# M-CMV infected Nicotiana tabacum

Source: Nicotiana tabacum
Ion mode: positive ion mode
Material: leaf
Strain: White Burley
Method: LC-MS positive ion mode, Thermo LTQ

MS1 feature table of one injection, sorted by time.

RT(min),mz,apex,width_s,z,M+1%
5.31,277.3,1.2e5,2,-,-
5.32,638.4,5.8e4,2,-,-
5.32,279.1,3.8e6,3,1,16
5.32,579.1,8.3e5,2,1,24
5.32,301.3,7.5e5,3,1,19
5.32,509.4,5.3e5,2,1,26
5.32,504.2,4.3e5,2,1,25
5.32,573.0,1.6e5,1,-,-
5.32,295.8,1.3e5,1,-,-
5.32,573.8,1.1e5,2,1,19
5.32,578.3,9.6e4,3,-,-
5.33,293.3,6.4e4,3,-,-
5.34,289.3,1.5e5,2,-,-
5.34,271.3,1.3e5,2,-,-
5.34,329.4,6.8e4,2,-,-
5.36,86.9,2.3e5,33,-,-
5.36,96.0,1.6e5,16,-,-
5.36,399.4,1.3e5,1,-,-
5.36,493.6,6.8e4,2,1,28
5.38,404.2,1.4e5,5,1,28
5.38,409.5,1.1e5,3,1,28
5.39,699.6,6.7e5,1,1,41
5.39,694.3,3.4e5,1,1,32
5.39,404.3,1.2e5,4,1,32
5.39,767.3,6.2e4,3,1,46
5.39,310.3,6.0e4,2,-,-
5.40,965.9,2.0e5,6,1,59
5.40,960.4,1.0e5,6,1,57
5.41,289.3,1.3e6,2,-,-
5.41,329.4,8.3e5,2,1,21
5.41,290.3,4.7e5,2,1,20
5.41,632.5,1.1e5,4,-,-
5.41,303.4,9.9e4,5,-,-
5.41,559.6,9.6e4,3,1,44
5.41,633.6,7.0e4,5,-,-
5.42,324.1,5.4e5,2,1,25
5.42,271.3,4.7e5,2,1,27
5.42,306.2,1.9e5,2,1,27
5.42,634.6,7.2e4,2,-,-
5.43,931.9,7.6e4,4,-,-
5.43,288.3,7.1e4,7,-,-
5.43,518.6,5.9e4,4,1,42
5.43,304.1,7.8e5,2,-,-
5.43,309.3,1.2e5,2,-,-
5.43,287.2,9.8e4,2,-,-
5.45,537.6,5.3e5,2,1,29
5.45,532.3,2.7e5,1,1,31
5.45,932.4,1.9e5,5,1,53
5.46,937.8,7.0e5,4,1,57
5.46,268.2,5.8e4,1,-,-
5.48,316.2,1.3e5,5,1,28
5.48,321.4,6.8e4,3,-,-
5.48,289.3,9.9e5,2,1,21
5.48,329.4,5.5e5,2,1,24
5.48,271.3,3.4e5,2,1,22
5.48,306.1,3.2e5,2,1,24
5.48,636.4,1.9e5,2,-,-
5.50,799.8,3.4e5,3,1,50
5.50,794.4,1.2e5,3,1,44
5.50,520.5,1.1e5,1,-,-
5.50,318.2,6.1e4,5,-,-
5.51,760.8,1.4e5,7,-,-
5.52,379.2,2.7e5,2,1,29
5.52,654.3,2.1e5,1,1,23
5.52,637.6,1.0e5,2,-,-
5.53,780.7,1.8e5,3,1,45
5.53,933.8,8.5e4,3,1,58
5.53,723.7,8.0e4,2,1,45
5.53,782.8,7.3e4,3,1,41
5.53,289.2,1.6e5,2,-,-
5.53,423.3,1.4e5,2,1,30
5.53,329.3,8.4e4,2,-,-
5.53,324.3,7.9e4,2,-,-
5.53,271.4,7.4e4,2,-,-
5.53,445.4,6.4e4,4,1,40
5.54,769.7,1.9e6,4,1,47
5.55,764.5,2.1e6,3,1,44
5.55,758.8,4.1e5,5,1,52
5.55,763.7,3.0e5,3,-,-
5.55,585.7,2.5e5,3,1,36
5.57,837.4,5.9e4,3,-,-
5.58,885.8,1.0e5,12,1,64
5.61,332.2,1.2e5,2,1,25
5.61,96.1,8.3e4,6,-,-
5.61,758.2,7.8e4,2,-,-
5.62,887.8,8.8e4,7,1,66
5.62,721.8,6.6e4,4,1,55
5.63,496.5,2.4e5,2,1,26
5.63,518.5,1.2e5,2,1,29
5.63,865.7,6.2e4,2,1,52
5.65,954.5,1.8e6,3,1,52
5.65,953.8,2.6e5,3,-,-
5.65,613.8,1.9e5,3,1,37
5.65,444.3,9.7e4,3,1,27
5.66,959.9,3.5e6,4,1,55
5.68,536.2,1.5e5,2,1,52
5.68,538.2,6.5e4,2,1,22
5.68,784.7,9.0e4,4,-,-
5.68,95.8,6.1e4,4,-,-
5.69,699.6,1.5e5,6,-,-
5.69,412.3,1.4e5,2,1,38
5.70,797.8,2.2e5,3,1,57
5.70,785.7,1.1e5,3,1,71
5.70,792.3,7.0e4,3,1,69
5.72,829.7,1.5e5,2,1,55
5.72,909.8,6.5e4,7,1,75
5.72,721.8,6.0e4,6,1,52
5.73,256.4,2.9e5,2,1,20
5.73,915.9,1.2e5,4,1,62
5.73,278.5,1.0e5,2,-,-
5.73,306.2,8.0e4,2,1,25
5.73,832.1,7.3e4,4,1,55
5.73,289.3,6.8e4,2,1,31
5.73,701.6,1.0e5,18,-,-
5.74,684.2,1.1e5,4,-,-
5.74,685.3,8.2e4,3,1,69
5.74,975.8,5.9e4,3,1,60
5.76,96.1,1.2e5,20,-,-
5.76,783.8,8.5e4,4,-,-
5.76,282.4,1.4e5,2,1,26
5.76,630.5,1.4e5,3,1,54
5.76,304.2,7.1e4,9,-,-
5.77,777.8,5.6e5,5,1,45
5.77,353.4,1.6e5,2,1,23
5.77,635.7,6.7e4,3,1,40
5.78,772.4,3.4e5,3,1,28
5.78,348.2,1.9e5,2,1,35
5.78,797.9,9.7e4,3,-,-
5.79,798.7,1.0e5,4,1,45
5.82,774.5,2.0e5,4,1,46
5.82,340.6,7.4e4,2,1,27
5.83,779.9,4.0e5,6,1,46
5.83,756.7,3.6e5,4,1,49
5.83,941.9,2.4e5,6,-,-
5.85,766.4,3.3e5,3,1,35
5.85,935.9,1.0e5,5,1,81
5.86,771.8,6.1e5,3,1,48
5.86,813.8,1.7e5,3,1,52
5.86,942.9,1.2e5,6,1,35
5.87,429.6,1.7e5,3,1,38
5.87,782.8,1.6e5,4,1,55
5.91,786.8,1.3e5,6,1,52
5.92,803.8,2.1e5,5,1,57
5.92,700.6,1.9e5,19,-,-
5.92,568.6,9.0e4,2,1,44
5.93,551.6,9.1e4,2,1,48
5.94,811.8,1.2e5,2,1,64
5.94,805.9,1.0e5,5,-,-
5.94,102.1,8.0e4,18,1,11
5.94,301.3,6.1e4,7,-,-
5.96,663.6,3.7e5,4,1,47
5.96,808.8,9.3e4,4,1,40
5.96,806.8,8.2e4,4,1,55
5.96,685.8,7.1e4,4,1,49
5.97,680.3,2.0e5,3,1,53
5.97,284.4,2.0e5,2,1,19
5.97,961.8,1.4e5,3,1,59
5.97,784.8,7.2e4,3,-,-
5.98,797.8,1.8e6,6,1,46
5.98,956.5,1.4e5,3,1,42
6.00,613.7,6.1e5,3,1,38
6.00,792.5,4.1e6,3,1,43
6.00,391.3,1.9e5,2,1,25
6.01,791.8,6.3e5,3,-,-
6.02,714.5,6.0e5,3,1,36
6.02,388.2,6.3e4,2,1,33
6.02,696.7,5.8e4,4,1,45
6.03,713.8,1.2e5,4,-,-
6.03,376.2,1.1e5,2,1,25
6.04,770.5,8.6e4,6,1,54
6.06,775.8,3.8e5,3,1,48
6.06,628.4,1.2e5,5,1,35
6.06,602.5,7.5e4,3,1,43
6.07,939.9,1.0e5,4,1,63
6.07,801.0,1.0e5,4,-,-
6.07,801.9,5.6e5,3,1,47
6.07,796.4,9.6e4,6,-,-
6.07,961.9,7.8e4,4,1,56
6.07,627.6,6.7e4,3,-,-
6.07,916.4,6.7e4,5,1,53
6.08,592.9,5.9e4,3,-,-
6.09,593.6,2.0e5,2,1,32
6.09,970.0,1.4e5,2,1,54
6.09,705.9,9.8e4,4,-,-
6.09,923.9,9.1e4,3,1,60
6.09,930.0,7.3e4,3,1,67
6.09,706.9,7.1e4,2,1,41
6.09,825.8,6.7e4,5,1,81
6.09,375.5,6.7e4,3,1,35
6.09,882.0,5.8e4,3,1,66
6.09,736.8,1.4e6,4,1,49
6.09,965.9,1.7e5,2,1,69
6.09,633.8,1.3e5,4,1,49
6.09,935.9,6.8e4,2,1,69
6.09,997.0,5.9e4,3,1,92
6.09,949.9,5.8e4,2,1,58
6.09,951.9,5.8e4,2,1,41
6.10,785.8,1.8e5,2,1,50
6.10,943.9,8.8e4,2,1,54
6.10,793.0,8.3e4,3,-,-
